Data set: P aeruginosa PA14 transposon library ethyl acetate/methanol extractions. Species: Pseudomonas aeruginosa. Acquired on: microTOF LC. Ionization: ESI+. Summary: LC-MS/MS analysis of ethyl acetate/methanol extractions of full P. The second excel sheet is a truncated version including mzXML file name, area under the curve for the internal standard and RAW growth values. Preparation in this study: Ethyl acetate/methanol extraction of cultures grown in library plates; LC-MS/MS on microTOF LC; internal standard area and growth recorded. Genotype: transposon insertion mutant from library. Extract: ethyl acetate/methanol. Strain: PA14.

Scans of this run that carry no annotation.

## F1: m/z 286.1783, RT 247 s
[175.059, 100] [286.181, 86] [184.073, 63] [198.086, 56] [186.054, 47] [159.061, 37] [199.090, 29] [188.065, 27] [270.188, 25] [226.115, 20] [172.072, 20] [185.072, 19] [183.063, 19] [147.057, 19] [176.063, 16] [162.051, 15] [187.052, 14] [158.058, 13] [284.198, 13] [171.064, 11] [200.069, 11] [146.061, 9]

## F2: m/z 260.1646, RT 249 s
[260.166, 100] [175.059, 53] [147.061, 9] [188.067, 9] [176.061, 6] [146.053, 6] [189.072, 2] [258.177, 1] [148.066, 1] [186.052, 1] [174.050, 1] [172.070, 1]

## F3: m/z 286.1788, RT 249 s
[286.181, 100] [198.088, 40] [184.071, 35] [175.061, 28] [159.062, 25] [183.065, 21] [186.054, 20] [284.199, 17] [172.072, 16] [188.065, 15] [162.048, 14] [146.052, 9] [202.075, 9] [173.080, 9] [167.064, 9] [170.051, 9] [189.069, 9] [212.104, 8] [158.053, 7] [174.056, 7] [213.110, 7] [176.064, 6]

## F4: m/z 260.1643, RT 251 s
[260.167, 100] [175.060, 51] [147.062, 12] [188.068, 10] [176.063, 9] [146.054, 6] [189.073, 3] [258.181, 1]

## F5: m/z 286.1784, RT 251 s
[286.180, 100] [175.059, 77] [159.062, 45] [184.072, 35] [198.089, 32] [186.055, 29] [172.071, 23] [188.062, 19] [162.047, 18] [199.093, 18] [183.064, 17] [185.077, 13] [147.059, 12] [146.055, 12] [226.122, 11] [158.055, 10] [212.103, 10] [201.074, 10] [268.172, 7] [284.201, 7] [169.072, 7] [202.082, 7]

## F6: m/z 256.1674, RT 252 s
[175.057, 100] [186.052, 88] [159.063, 85] [172.069, 38] [184.072, 34] [256.169, 33] [188.066, 27] [185.077, 22] [147.062, 20] [200.065, 18] [146.054, 15] [168.079, 10] [173.077, 9] [187.054, 7] [103.030, 6] [201.069, 6] [214.084, 6] [116.055, 6] [162.051, 6] [114.952, 5] [181.098, 5] [81.051, 5]

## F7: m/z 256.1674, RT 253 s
[159.063, 100] [256.168, 60] [184.072, 54] [186.052, 39] [172.072, 37] [175.056, 33] [146.054, 14] [168.080, 11] [173.076, 10] [185.076, 7] [160.068, 7] [147.060, 6] [174.045, 5] [188.060, 5] [201.084, 4] [133.041, 4] [215.096, 4] [158.056, 4] [170.020, 4] [142.057, 4] [130.167, 3] [190.921, 3]

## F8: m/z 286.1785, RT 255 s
[286.178, 100] [184.070, 59] [159.061, 31] [198.088, 26] [172.071, 21] [175.056, 20] [158.055, 15] [174.051, 14] [183.062, 12] [188.065, 12] [162.047, 11] [212.107, 10] [185.072, 9] [146.052, 8] [199.091, 8] [200.071, 7] [145.044, 7] [186.063, 7] [187.051, 6] [240.135, 6] [202.081, 6] [173.073, 6]

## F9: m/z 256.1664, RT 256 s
[186.051, 100] [159.060, 56] [175.059, 32] [146.053, 21] [188.068, 19] [202.077, 19] [158.051, 18] [172.070, 14] [174.051, 14] [256.163, 12] [198.082, 12] [147.061, 10] [200.071, 9] [173.082, 9] [228.133, 8] [176.063, 7] [184.065, 7] [222.136, 6] [130.058, 6] [185.004, 6] [167.014, 5] [183.067, 5]

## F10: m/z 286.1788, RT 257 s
[286.182, 100] [159.064, 71] [198.086, 64] [184.072, 50] [175.058, 38] [185.078, 24] [186.058, 21] [183.066, 18] [172.071, 16] [158.054, 15] [284.199, 15] [160.067, 14] [199.092, 13] [176.064, 11] [188.066, 10] [146.052, 10] [212.103, 8] [210.092, 8] [174.047, 7] [202.082, 7] [162.047, 6] [226.122, 6]

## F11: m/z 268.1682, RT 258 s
[184.071, 100] [185.079, 43] [159.063, 28] [172.070, 19] [186.085, 11] [168.074, 10] [198.088, 10] [173.075, 4] [200.099, 2]

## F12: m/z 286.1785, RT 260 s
[286.180, 100] [159.061, 69] [198.090, 44] [184.072, 43] [175.059, 37] [162.052, 29] [172.070, 28] [284.200, 22] [188.065, 20] [186.075, 17] [158.054, 17] [183.063, 16] [185.078, 13] [176.064, 11] [199.091, 10] [173.082, 9] [147.060, 9] [202.081, 9] [171.064, 8] [200.070, 7] [226.124, 7] [160.066, 6]

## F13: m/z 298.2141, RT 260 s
[298.215, 100] [159.062, 93] [172.072, 91] [184.071, 22] [296.198, 20] [175.050, 18] [173.074, 17] [145.043, 17] [210.094, 16] [160.067, 13] [92.053, 12] [177.051, 12] [186.053, 11] [211.087, 11] [183.059, 11] [200.101, 10] [188.061, 10] [146.051, 9] [168.087, 8] [199.093, 8] [174.048, 8] [197.083, 8]

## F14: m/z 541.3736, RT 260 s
[270.184, 100] [272.200, 49] [271.188, 13] [273.205, 10] [173.074, 2] [186.082, 2] [294.186, 2] [236.087, 2]

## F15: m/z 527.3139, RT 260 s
[270.185, 100] [272.202, 46] [211.131, 12] [381.259, 10] [273.201, 8] [237.117, 7] [272.810, 7] [269.159, 6] [229.156, 5] [276.190, 5] [258.148, 5] [225.111, 5] [260.158, 5] [187.048, 5] [253.264, 4] [383.280, 4] [525.186, 4] [271.199, 4] [357.197, 4] [310.050, 4] [398.134, 4] [358.185, 3]

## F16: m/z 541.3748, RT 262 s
[272.199, 100] [270.185, 88] [271.189, 24] [273.206, 12] [288.189, 3] [185.074, 2]

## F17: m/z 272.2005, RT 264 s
[272.201, 100] [159.063, 43] [270.185, 39] [184.072, 26] [172.071, 18] [185.078, 11] [160.065, 5] [186.084, 4] [173.076, 4] [198.088, 3] [168.076, 3] [158.052, 2] [175.059, 1] [187.088, 1]

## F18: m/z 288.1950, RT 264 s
[288.195, 100] [159.061, 39] [286.179, 25] [175.056, 16] [198.086, 15] [184.071, 13] [162.049, 11] [172.068, 10] [186.079, 8] [188.067, 7] [158.052, 7] [199.090, 6] [146.052, 5] [160.065, 5] [212.103, 4] [183.066, 4] [147.058, 3] [185.074, 3] [270.190, 3] [176.061, 3] [173.077, 3] [174.052, 2]

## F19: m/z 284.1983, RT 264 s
[184.070, 100] [159.061, 99] [198.087, 96] [172.068, 76] [284.197, 65] [183.060, 34] [158.054, 32] [174.052, 31] [185.078, 28] [175.060, 24] [160.069, 22] [212.105, 21] [240.136, 21] [176.065, 18] [199.090, 17] [162.048, 17] [186.055, 17] [188.068, 17] [254.155, 16] [173.074, 15] [226.117, 13] [116.041, 11]

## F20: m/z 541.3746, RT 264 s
[270.184, 100] [272.199, 72] [271.189, 19] [273.200, 9] [159.062, 3] [185.071, 3] [288.192, 2] [286.176, 2]

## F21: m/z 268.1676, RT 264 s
[184.072, 100] [159.062, 78] [185.079, 49] [172.070, 39] [198.087, 18] [186.086, 12] [168.074, 11] [158.053, 6] [160.068, 6] [199.096, 4] [173.077, 4] [130.057, 4] [212.105, 4] [183.064, 3] [200.103, 2]

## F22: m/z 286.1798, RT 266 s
[286.180, 100] [198.087, 58] [159.062, 49] [184.071, 45] [162.050, 20] [175.057, 16] [172.072, 16] [158.054, 13] [183.064, 12] [185.077, 11] [199.092, 10] [226.119, 8] [212.102, 7] [188.067, 6] [284.198, 6] [176.065, 6] [146.053, 6] [240.137, 6] [160.066, 5] [174.051, 5] [147.058, 5] [156.070, 5]

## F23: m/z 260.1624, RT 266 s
[260.164, 100] [175.059, 47] [186.050, 15] [258.149, 12] [147.061, 11] [188.066, 8] [176.060, 5] [146.054, 5] [202.080, 4] [189.071, 3] [174.045, 3] [231.157, 2] [207.104, 1] [187.052, 1] [193.067, 1] [190.085, 1] [214.079, 1] [161.070, 1] [171.058, 1] [155.076, 1] [159.062, 1] [200.072, 1]

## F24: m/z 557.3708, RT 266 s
[286.178, 100] [272.199, 81] [270.184, 80] [288.196, 28] [287.179, 17] [271.185, 14] [273.205, 11] [289.199, 6] [199.083, 6] [209.109, 5] [283.193, 5] [284.202, 5] [186.050, 5] [240.139, 5] [290.208, 5] [217.120, 4] [540.427, 4] [235.108, 4] [244.126, 4] [285.213, 4] [291.175, 4] [303.096, 3]

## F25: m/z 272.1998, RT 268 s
[272.201, 100] [270.185, 42] [159.062, 34] [184.071, 27] [172.071, 20] [185.078, 12] [186.084, 5] [175.058, 4] [160.065, 4] [173.075, 4] [168.075, 3] [198.088, 2] [199.092, 1] [187.089, 1] [188.065, 1] [146.052, 1] [158.054, 1]

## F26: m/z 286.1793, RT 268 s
[286.179, 100] [159.062, 68] [175.057, 62] [184.070, 48] [198.086, 47] [172.072, 23] [162.048, 23] [186.076, 23] [284.200, 22] [185.077, 17] [188.066, 16] [146.051, 13] [212.102, 11] [183.062, 11] [176.064, 11] [158.055, 10] [174.047, 10] [160.068, 9] [240.138, 7] [171.059, 7] [196.073, 6] [130.059, 5]

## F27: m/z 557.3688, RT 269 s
[272.203, 100] [270.183, 77] [284.200, 45] [271.186, 24] [286.180, 19] [288.196, 17] [273.195, 15] [289.199, 12] [292.177, 11] [287.169, 10] [186.081, 9] [216.745, 9] [274.180, 7] [275.152, 7] [83.037, 6] [301.124, 6] [382.095, 6] [200.949, 6] [409.185, 6] [248.117, 6] [500.118, 5]

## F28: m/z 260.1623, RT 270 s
[260.163, 100] [175.057, 52] [188.064, 16] [146.051, 15] [258.143, 10] [176.065, 9] [147.061, 7] [190.068, 5] [186.052, 5] [189.065, 4] [133.056, 3] [187.048, 3] [143.069, 2] [200.074, 2] [148.076, 2] [231.196, 2] [232.176, 2] [104.035, 2] [174.044, 2] [203.087, 2] [175.148, 1]

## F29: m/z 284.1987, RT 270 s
[284.201, 100] [159.062, 57] [172.070, 36] [186.055, 20] [198.084, 16] [175.059, 14] [160.070, 12] [184.070, 10] [200.095, 8] [188.069, 7] [147.062, 7] [173.073, 7] [183.059, 6] [185.079, 6] [130.054, 5] [174.050, 4] [199.095, 4] [161.076, 4] [158.050, 4] [214.119, 3] [132.068, 3] [146.050, 3]

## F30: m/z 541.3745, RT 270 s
[270.186, 100] [272.200, 53] [271.187, 15] [273.204, 8]

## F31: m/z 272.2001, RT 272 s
[272.202, 100] [159.064, 59] [270.186, 29] [172.073, 25] [184.073, 21] [185.079, 10] [160.067, 7] [173.077, 6] [186.086, 5] [168.076, 3] [158.054, 2] [198.089, 2] [130.058, 1]

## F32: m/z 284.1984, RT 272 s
[175.059, 100] [284.200, 85] [186.055, 62] [172.069, 44] [159.061, 26] [160.067, 22] [198.091, 20] [183.060, 16] [184.075, 14] [174.052, 14] [200.069, 13] [188.065, 13] [147.061, 11] [162.052, 11] [146.051, 10] [171.076, 9] [266.156, 9] [172.011, 8] [201.080, 8] [158.047, 7] [212.100, 7] [120.031, 7]

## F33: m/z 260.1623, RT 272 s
[260.163, 100] [175.057, 47] [176.063, 12] [186.050, 12] [147.060, 10] [188.066, 6] [146.053, 6] [189.077, 5] [258.149, 4] [84.942, 4] [202.087, 4] [190.074, 3] [130.056, 3] [258.311, 3] [154.062, 2] [198.078, 2] [133.046, 2] [174.048, 2] [137.005, 2] [177.068, 1]

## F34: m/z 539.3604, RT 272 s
[270.185, 100] [272.202, 82] [273.203, 13] [271.188, 8] [288.195, 4] [286.195, 3] [172.074, 2] [282.133, 2]

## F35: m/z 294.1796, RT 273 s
[159.061, 100] [210.091, 34] [198.093, 34] [172.067, 32] [183.067, 29] [196.076, 18] [146.059, 16] [168.071, 16] [160.078, 15] [149.040, 15] [154.060, 15] [186.091, 14] [227.096, 14] [197.080, 13] [224.099, 13] [124.109, 12] [226.155, 12] [158.052, 11] [184.084, 11] [185.079, 10]

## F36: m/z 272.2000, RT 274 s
[272.201, 100] [159.063, 31] [172.071, 16] [270.186, 15] [184.072, 11] [185.079, 4] [186.083, 4] [173.077, 4] [160.065, 4] [175.058, 2] [168.077, 2] [130.056, 1]

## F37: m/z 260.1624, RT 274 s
[260.164, 100] [175.058, 66] [186.050, 16] [147.060, 15] [146.055, 10] [174.048, 9] [176.060, 8] [188.065, 7] [258.152, 4] [133.049, 4] [200.069, 3] [187.054, 3] [184.070, 3] [161.039, 3] [118.055, 2] [192.095, 2] [83.072, 2] [198.096, 2] [115.048, 2] [158.051, 2] [189.078, 2]

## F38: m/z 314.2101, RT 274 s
[314.211, 100] [159.064, 56] [172.073, 46] [184.072, 34] [158.053, 23] [196.073, 22] [188.070, 15] [198.087, 15] [212.108, 14] [200.101, 13] [160.070, 12] [175.066, 11] [231.051, 10] [296.337, 10] [144.039, 10] [186.073, 10] [107.035, 9] [185.078, 9] [173.066, 9] [174.046, 9] [176.055, 9] [225.121, 9]

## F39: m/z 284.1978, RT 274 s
[175.058, 100] [186.053, 100] [284.200, 96] [184.072, 42] [172.073, 36] [159.062, 34] [146.051, 31] [162.050, 29] [174.050, 27] [160.069, 26] [176.064, 24] [198.089, 23] [185.077, 23] [188.068, 22] [189.074, 17] [187.057, 14] [200.063, 12] [199.087, 11] [158.051, 10] [202.090, 9] [147.060, 8] [183.065, 8]

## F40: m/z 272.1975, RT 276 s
[272.199, 100] [159.062, 27] [270.186, 25] [172.072, 15] [184.072, 12] [185.078, 11] [186.055, 10] [175.057, 7] [160.068, 4] [146.050, 4] [168.079, 3] [198.086, 3] [173.075, 2] [187.061, 2] [183.078, 2] [188.068, 1] [130.056, 1] [162.051, 1] [203.064, 1] [147.064, 1] [158.055, 1] [183.232, 1]

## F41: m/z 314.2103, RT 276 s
[314.213, 100] [159.061, 57] [172.075, 37] [184.072, 33] [175.057, 20] [188.071, 17] [186.062, 16] [162.049, 15] [198.083, 13] [296.195, 13] [158.057, 12] [176.059, 12] [174.048, 10] [173.074, 9] [196.082, 9] [185.082, 9] [160.063, 8] [202.090, 8] [230.119, 8] [146.058, 8] [199.101, 7] [270.006, 7]

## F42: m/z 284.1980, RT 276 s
[186.053, 100] [175.059, 79] [284.198, 74] [184.071, 41] [146.052, 35] [174.050, 34] [159.062, 24] [147.058, 17] [188.067, 17] [200.071, 13] [185.081, 10] [172.067, 8] [230.112, 8] [202.076, 7] [176.069, 6] [133.049, 6] [173.078, 6] [187.057, 6] [198.085, 5] [162.049, 5] [158.054, 5] [214.120, 5]

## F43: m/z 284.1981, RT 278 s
[186.051, 100] [175.057, 99] [284.198, 55] [174.051, 43] [146.053, 35] [188.066, 32] [184.072, 31] [202.082, 23] [200.068, 19] [176.064, 18] [147.061, 17] [159.064, 15] [172.070, 15] [185.075, 13] [198.089, 13] [201.070, 9] [199.088, 8] [189.076, 5] [169.080, 5] [216.098, 5] [192.050, 4] [212.095, 4]

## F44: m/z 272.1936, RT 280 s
[272.196, 100] [270.183, 51] [159.061, 48] [184.071, 22] [172.073, 19] [175.056, 18] [185.076, 13] [188.067, 13] [147.061, 12] [174.050, 9] [198.089, 6] [186.078, 5] [146.058, 5] [168.073, 4] [160.065, 4] [173.070, 4] [200.111, 4] [266.040, 4] [148.060, 4] [169.976, 3] [144.044, 3] [156.069, 3]

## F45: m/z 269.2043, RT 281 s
[159.061, 100] [184.071, 94] [185.080, 41] [172.067, 37] [173.073, 19] [189.075, 17] [189.005, 16] [105.058, 16] [176.063, 15] [160.066, 13] [200.109, 13] [69.052, 12] [187.091, 12] [198.099, 12] [202.089, 12] [81.050, 12] [129.064, 11] [98.967, 11] [155.068, 11] [156.117, 10] [193.102, 10] [186.071, 7]

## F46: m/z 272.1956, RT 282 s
[272.197, 100] [270.185, 39] [184.070, 21] [172.071, 20] [185.082, 12] [159.063, 10] [147.053, 8] [146.057, 7] [160.065, 7] [175.060, 6] [133.056, 5] [186.060, 5] [158.050, 5] [187.075, 5] [162.075, 5] [197.073, 4] [173.073, 4] [132.072, 3] [174.948, 3] [200.109, 3] [103.042, 3] [199.092, 3]

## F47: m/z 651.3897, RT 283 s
[171.131, 100] [153.120, 97] [135.106, 17] [111.035, 16] [172.134, 14] [257.098, 14] [239.087, 13] [293.120, 11] [189.137, 9] [154.119, 8] [213.063, 8] [240.094, 7] [130.036, 6] [199.092, 6] [335.209, 6] [111.112, 6] [303.129, 6] [294.942, 5] [85.012, 5] [129.045, 5] [410.229, 5] [107.074, 5]

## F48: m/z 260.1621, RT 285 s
[260.164, 100] [175.059, 73] [146.053, 14] [258.147, 12] [188.069, 11] [147.061, 8] [176.066, 7] [215.087, 5] [152.845, 4] [202.089, 4] [190.085, 4] [156.078, 4] [242.099, 4] [228.133, 3] [200.065, 3] [186.053, 2]

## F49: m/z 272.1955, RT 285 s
[270.187, 100] [159.063, 61] [175.057, 46] [185.077, 42] [172.073, 29] [188.067, 25] [160.078, 22] [186.053, 22] [184.070, 17] [213.836, 17] [92.053, 15] [213.147, 14] [198.091, 13] [173.073, 13] [202.080, 13] [147.061, 12] [161.062, 12] [197.064, 11] [270.309, 10] [189.076, 9]

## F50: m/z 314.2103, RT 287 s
[314.210, 100] [159.061, 37] [172.071, 32] [158.054, 18] [175.057, 17] [184.071, 13] [312.234, 12] [188.066, 11] [186.088, 10] [216.099, 10] [174.050, 9] [162.047, 8] [198.090, 8] [296.202, 7] [212.106, 6] [189.076, 5] [176.062, 5] [202.082, 5] [199.092, 4] [173.075, 4] [130.058, 4] [200.106, 4]

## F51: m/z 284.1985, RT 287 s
[186.051, 100] [175.057, 39] [284.200, 29] [188.065, 18] [146.052, 14] [184.074, 12] [159.061, 12] [200.068, 11] [185.078, 10] [202.084, 7] [172.072, 7] [174.047, 5] [189.075, 4] [173.079, 4] [147.060, 4] [201.074, 3] [168.074, 3] [214.081, 3] [176.068, 3] [216.098, 3] [199.096, 3] [198.089, 3]

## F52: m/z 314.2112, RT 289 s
[314.211, 100] [159.062, 49] [172.070, 31] [175.057, 27] [184.073, 16] [162.049, 13] [198.087, 13] [188.065, 12] [160.066, 12] [158.055, 11] [176.062, 9] [216.098, 8] [312.229, 8] [174.050, 8] [296.196, 8] [186.085, 8] [212.104, 7] [196.069, 6] [202.084, 6] [183.057, 6] [146.051, 5] [173.077, 5]

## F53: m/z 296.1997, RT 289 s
[296.200, 100] [159.061, 62] [210.087, 31] [172.070, 26] [184.073, 22] [183.063, 16] [198.087, 14] [196.070, 13] [211.094, 11] [185.078, 9] [224.103, 8] [145.048, 7] [197.080, 6] [186.089, 6] [212.101, 5] [158.050, 5] [225.106, 5] [173.076, 4] [160.068, 4] [130.051, 4] [226.112, 3] [176.062, 2]

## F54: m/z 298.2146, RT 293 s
[298.215, 100] [159.061, 47] [184.070, 32] [172.068, 24] [296.201, 16] [185.080, 15] [186.086, 9] [160.070, 7] [210.086, 7] [211.095, 6] [198.085, 6] [173.075, 6] [168.077, 5] [183.062, 4] [199.094, 3] [187.083, 2] [142.057, 2] [197.080, 2] [176.063, 2] [200.101, 2] [252.139, 2] [130.058, 2]

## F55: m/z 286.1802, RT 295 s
[286.181, 100] [186.052, 64] [175.058, 31] [146.053, 10] [187.055, 10] [188.066, 7] [200.068, 4] [147.060, 4] [174.050, 4] [202.082, 3] [201.074, 2] [189.072, 2] [214.083, 1] [176.064, 1] [203.088, 1] [198.086, 1]

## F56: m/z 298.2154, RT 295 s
[298.216, 100] [159.062, 32] [184.072, 32] [172.071, 25] [185.081, 25] [186.082, 10] [296.198, 10] [168.075, 7] [198.087, 6] [211.097, 5] [183.064, 5] [196.073, 4] [173.073, 4] [160.062, 3] [210.089, 3] [199.089, 3] [158.051, 2] [226.116, 2] [146.046, 2] [252.828, 2] [214.112, 2] [197.084, 1]

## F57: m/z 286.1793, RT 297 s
[286.180, 100] [186.051, 64] [175.057, 32] [188.066, 12] [146.052, 12] [200.068, 9] [174.049, 7] [187.054, 7] [201.072, 4] [202.082, 3] [176.064, 3] [189.074, 3] [147.061, 2] [184.075, 1] [159.062, 1]

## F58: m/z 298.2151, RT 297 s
[298.217, 100] [159.061, 44] [184.071, 30] [172.070, 24] [185.079, 18] [186.086, 10] [296.198, 6] [198.090, 6] [168.076, 5] [173.076, 4] [160.063, 3] [210.086, 3] [169.080, 3] [183.061, 2] [199.092, 2] [158.051, 2] [187.090, 1] [200.104, 1] [146.047, 1] [159.153, 1] [228.143, 1] [214.123, 1]

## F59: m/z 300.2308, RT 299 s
[300.233, 100] [298.217, 60] [159.062, 34] [172.070, 24] [184.071, 23] [185.077, 12] [173.075, 5] [186.086, 5] [198.088, 5] [160.066, 5] [168.073, 2]

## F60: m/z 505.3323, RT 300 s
[153.119, 100] [171.133, 58] [135.112, 34] [154.123, 23] [172.139, 20] [173.141, 14] [97.049, 8] [69.048, 7] [163.148, 7] [379.123, 7] [93.058, 6] [137.124, 6] [191.053, 6] [111.098, 6] [176.089, 6] [109.089, 6] [269.200, 6] [365.203, 5] [208.096, 5] [265.178, 4] [129.115, 4] [143.099, 4]

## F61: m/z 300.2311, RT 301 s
[300.232, 100] [298.217, 46] [159.062, 29] [184.071, 22] [172.070, 17] [185.077, 11] [186.086, 6] [173.075, 4] [160.068, 4] [198.085, 4] [168.076, 2] [199.092, 2] [175.059, 1]

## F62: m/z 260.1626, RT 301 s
[260.161, 100] [175.057, 47] [186.049, 14] [188.067, 14] [176.063, 13] [189.073, 11] [158.075, 7] [201.075, 6] [93.047, 5] [203.087, 5] [148.060, 5] [147.060, 4] [183.076, 4] [255.958, 4] [146.055, 4] [177.105, 3]

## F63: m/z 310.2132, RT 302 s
[172.070, 100] [159.062, 73] [310.215, 52] [184.072, 19] [186.080, 16] [183.066, 15] [160.068, 15] [211.096, 11] [173.080, 11] [214.123, 10] [198.089, 9] [174.049, 9] [185.078, 9] [158.057, 8] [200.098, 7] [188.064, 7] [210.086, 6] [226.122, 6] [146.050, 5] [182.090, 5] [147.059, 5] [175.056, 5]
